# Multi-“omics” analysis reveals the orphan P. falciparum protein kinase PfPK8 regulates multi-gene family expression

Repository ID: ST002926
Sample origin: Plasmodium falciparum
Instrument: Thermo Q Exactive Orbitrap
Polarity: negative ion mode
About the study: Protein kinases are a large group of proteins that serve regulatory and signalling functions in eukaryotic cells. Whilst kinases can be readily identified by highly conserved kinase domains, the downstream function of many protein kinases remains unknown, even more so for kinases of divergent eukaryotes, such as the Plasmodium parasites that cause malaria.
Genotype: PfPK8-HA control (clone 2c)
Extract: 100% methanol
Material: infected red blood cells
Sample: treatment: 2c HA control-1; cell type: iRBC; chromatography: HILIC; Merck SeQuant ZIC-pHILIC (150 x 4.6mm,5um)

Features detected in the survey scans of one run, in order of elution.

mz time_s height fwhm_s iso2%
337.044 851 2.0e5 14 -
185.112 851 1.4e5 89 -
942.224 851 7.7e4 8 -
611.144 851 6.7e4 15 -
689.185 852 1.1e5 7 -
1027.230 852 7.6e4 5 -
758.415 852 6.4e4 6 -
635.142 853 4.3e5 13 18
842.167 853 3.2e5 13 -
404.047 853 1.1e5 11 -
478.090 853 1.0e5 11 -
418.069 854 2.5e5 9 -
1085.272 854 2.4e5 10 23
344.032 854 1.4e5 18 -
400.031 854 1.3e5 10 -
656.634 854 9.8e4 7 -
651.114 854 7.8e4 10 -
117.056 854 5.9e4 14 -
766.340 854 5.9e4 4 -
533.106 855 5.2e5 11 -
193.035 855 1.5e5 12 -
211.076 855 1.2e5 14 -
391.135 855 1.2e5 9 -
508.122 855 1.2e5 7 -
417.163 855 1.0e5 12 -
460.260 855 9.5e4 10 -
399.250 855 9.3e4 21 -
984.585 855 7.3e4 10 -
114.990 855 6.9e4 20 -
651.169 855 5.3e5 8 -
161.057 855 4.1e5 9 -
359.120 855 3.8e5 9 -
110.985 855 3.7e5 12 -
302.100 855 1.6e5 13 -
943.220 855 1.3e5 9 -
237.125 855 1.1e5 28 -
428.179 855 1.1e5 10 -
563.322 855 9.3e4 9 -
831.233 855 8.4e4 5 -
517.111 855 7.9e4 7 -
